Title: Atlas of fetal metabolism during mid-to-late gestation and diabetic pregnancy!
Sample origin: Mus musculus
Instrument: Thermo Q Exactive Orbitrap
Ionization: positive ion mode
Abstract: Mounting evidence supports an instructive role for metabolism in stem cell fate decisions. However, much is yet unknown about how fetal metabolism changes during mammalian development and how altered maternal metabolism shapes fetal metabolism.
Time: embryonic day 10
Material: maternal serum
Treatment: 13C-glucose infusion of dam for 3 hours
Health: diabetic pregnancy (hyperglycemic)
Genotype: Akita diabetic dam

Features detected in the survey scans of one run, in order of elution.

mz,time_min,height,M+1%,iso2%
454.8670,20.42,8.3e3,-,-
198.1485,20.42,4.4e3,-,-
445.1630,20.42,4.3e3,-,-
122.0963,20.42,3.7e3,-,-
212.0696,20.48,1.0e4,-,-
212.1141,20.48,9.8e3,-,-
118.0524,20.48,5.5e3,-,-
335.1561,20.48,4.2e3,-,-
275.9422,20.54,1.3e4,-,-
379.8983,20.54,5.8e3,-,-
198.9425,20.54,5.1e3,-,-
198.1229,20.54,4.2e3,-,-
374.9018,20.60,4.9e4,-,-
538.8371,20.60,1.4e4,-,-
585.9887,20.60,6.1e3,-,-
295.9658,20.60,5.2e3,-,-
328.9087,20.60,4.7e3,-,-
240.1697,20.60,4.0e3,-,-
120.0235,20.66,1.9e4,-,-
147.1011,20.66,4.4e3,-,-
161.0917,20.66,4.1e3,-,-
212.0615,20.71,4.2e4,-,-
200.9501,20.71,6.1e3,-,-
355.9079,20.71,5.3e3,-,-
139.0750,20.71,4.5e3,-,-
178.9681,20.77,2.1e4,-,-
419.8909,20.77,7.1e3,-,-
171.0885,20.77,5.4e3,-,-
125.0959,20.77,4.4e3,-,-
91.0539,20.84,4.2e3,-,-
347.9646,20.89,5.9e3,-,-
177.0854,20.89,4.5e3,-,-
212.1740,20.95,4.1e4,-,-
112.0757,20.95,4.4e3,-,-
322.9085,20.95,4.1e3,-,-
180.1012,20.95,3.9e3,-,-
378.8989,21.01,3.4e4,-,-
212.0807,21.01,1.4e4,-,-
190.1433,21.01,7.6e3,-,-
271.1421,21.01,6.3e3,-,-
353.9337,21.01,6.1e3,-,-
226.0969,21.01,5.5e3,-,-
159.1013,21.01,5.1e3,-,-
294.0548,21.01,4.2e3,-,-
279.0920,21.01,4.1e3,-,-
150.0262,21.01,3.8e3,-,-
273.9590,21.07,1.0e5,-,-
297.9589,21.07,4.8e4,-,-
163.0289,21.07,2.3e4,-,-
572.8241,21.07,7.1e3,-,-
415.9122,21.07,5.2e3,-,-
164.1358,21.07,4.2e3,-,-
221.9787,21.07,4.1e3,-,-
141.0653,21.07,4.0e3,-,-
141.1269,21.07,3.9e3,-,-
122.0962,21.07,3.7e3,-,-
198.0003,21.13,4.9e4,-,-
212.1769,21.13,4.8e4,-,-
334.9596,21.13,7.5e3,-,-
375.9019,21.13,7.5e3,-,-
447.9237,21.13,5.4e3,-,-
376.9367,21.13,4.6e3,-,-
288.1945,21.13,4.6e3,-,-
200.1638,21.13,4.4e3,-,-
197.0163,21.19,1.2e5,-,-
274.9429,21.19,3.3e4,-,-
277.9564,21.19,2.3e4,-,-
145.0184,21.19,2.2e4,-,-
257.9664,21.19,1.2e4,-,-
155.9897,21.19,1.1e4,-,-
352.9190,21.19,8.7e3,-,-
137.0805,21.19,6.9e3,-,-
84.0447,21.19,5.4e3,-,-
253.9661,21.19,5.3e3,-,-
176.9610,21.19,4.8e3,-,-
274.9930,21.24,5.0e4,-,-
76.0398,21.24,2.8e4,-,-
142.0052,21.24,2.7e4,-,-
188.1751,21.24,1.9e4,-,-
216.0471,21.24,1.9e4,-,-
215.0154,21.24,1.4e4,-,-
180.0022,21.24,1.2e4,-,-
274.9584,21.24,1.1e4,-,-
275.9769,21.24,8.3e3,-,-
235.9768,21.24,7.9e3,-,-
118.1000,21.24,5.3e3,-,-
271.0892,21.24,5.0e3,-,-
183.1373,21.24,4.7e3,-,-
460.8601,21.24,4.5e3,-,-
216.1589,21.24,4.3e3,-,-
193.1428,21.24,4.3e3,-,-
212.1346,21.30,1.2e4,-,-
275.9557,21.30,7.2e3,-,-
244.1167,21.30,6.4e3,-,-
169.0853,21.30,5.7e3,-,-
235.1165,21.30,5.6e3,-,-
146.9798,21.30,4.1e3,-,-
471.8816,21.36,8.4e3,-,-
223.9791,21.36,7.7e3,-,-
462.1444,21.36,7.5e3,-,-
348.9767,21.36,6.2e3,-,-
656.8058,21.36,4.6e3,-,-
161.0954,21.36,4.2e3,-,-
174.0128,21.41,1.2e4,-,-
129.1271,21.41,4.4e3,-,-
151.0861,21.41,4.1e3,-,-
140.9586,21.48,5.8e3,-,-
216.1225,21.48,5.2e3,-,-
162.0448,21.53,1.1e4,-,-
360.9007,21.53,8.8e3,-,-
212.0777,21.53,8.4e3,-,-
173.0804,21.53,7.2e3,-,-
242.1570,21.53,6.5e3,-,-
215.1016,21.53,5.9e3,-,-
336.9509,21.53,5.4e3,-,-
254.0626,21.53,4.7e3,-,-
187.1071,21.53,3.8e3,-,-
195.9823,21.59,5.4e4,-,-
212.0109,21.59,3.9e4,-,-
212.1027,21.59,2.7e4,-,-
212.1171,21.59,1.0e4,-,-
299.9556,21.59,4.9e3,-,-
522.8210,21.59,4.0e3,-,-
212.0729,21.65,1.0e4,-,-
199.9970,21.65,6.3e3,-,-
332.0522,21.65,5.0e3,-,-
117.1386,21.65,4.5e3,-,-
212.0596,21.70,4.3e4,-,-
196.9663,21.76,1.9e4,-,-
275.9923,21.76,5.4e3,-,-
279.0921,21.76,4.2e3,-,-
99.0555,21.76,3.9e3,-,-
212.1048,21.82,3.3e4,-,-
156.0022,21.82,1.9e4,-,-
212.1141,21.82,1.2e4,-,-
511.9000,21.82,5.8e3,-,-
206.1018,21.82,4.8e3,-,-
212.1287,21.88,4.0e4,-,-
260.9421,21.88,7.7e3,-,-
251.9924,21.88,7.6e3,-,-
252.9770,21.88,4.8e3,-,-
101.0711,21.88,4.0e3,-,-
242.9060,21.88,3.8e3,-,-
95.0398,21.94,1.6e4,-,-
173.1279,21.94,1.3e4,-,-
308.0896,21.94,6.5e3,-,-
150.1201,21.94,4.6e3,-,-
359.9164,21.94,4.3e3,-,-
663.9654,21.94,3.5e3,-,-
200.9315,21.99,1.3e4,-,-
374.9431,21.99,4.6e3,-,-
171.1200,21.99,4.2e3,-,-
118.0055,22.05,7.4e3,-,-
149.0593,22.05,6.0e3,-,-
234.9662,22.05,4.5e3,-,-
224.0748,22.05,4.3e3,-,-
139.0750,22.05,4.1e3,-,-
244.9322,22.05,3.9e3,-,-
137.0958,22.05,3.7e3,-,-
108.0808,22.05,3.6e3,-,-
174.0004,22.11,4.7e4,-,-
199.9795,22.11,1.7e4,-,-
139.0290,22.11,1.2e4,-,-
96.0238,22.11,5.1e3,-,-
199.0133,22.11,4.3e3,-,-
250.9932,22.17,7.3e4,-,-
233.9668,22.17,3.3e4,-,-
195.9766,22.17,2.2e4,-,-
311.9436,22.17,1.6e4,-,-
222.9132,22.17,6.1e3,-,-
188.0241,22.17,5.5e3,-,-
111.0805,22.17,5.2e3,-,-
186.1062,22.17,4.2e3,-,-
212.1260,22.23,4.2e4,-,-
256.9825,22.23,1.3e4,-,-
331.9428,22.23,7.2e3,-,-
516.8554,22.23,6.2e3,-,-
466.9260,22.23,6.0e3,-,-
193.1429,22.23,4.1e3,-,-
145.0854,22.23,3.9e3,-,-
222.9454,22.28,1.2e4,-,-
212.1371,22.28,1.0e4,-,-
277.9682,22.28,8.2e3,-,-
355.9447,22.28,7.1e3,-,-
198.1118,22.28,4.8e3,-,-
111.1168,22.28,4.6e3,-,-
119.0395,22.34,1.4e5,-,-
346.9805,22.34,6.4e4,-,-
300.9217,22.34,2.1e4,-,-
450.0086,22.34,9.9e3,-,-
308.9984,22.34,7.6e3,-,-
191.0269,22.34,7.4e3,-,-
191.1099,22.34,6.1e3,-,-
445.0535,22.34,6.0e3,-,-
198.0160,22.34,6.0e3,-,-
285.1988,22.34,5.9e3,-,-
164.0241,22.34,5.7e3,-,-
145.0490,22.34,5.4e3,-,-
690.7935,22.34,5.1e3,-,-
175.9894,22.34,4.7e3,-,-
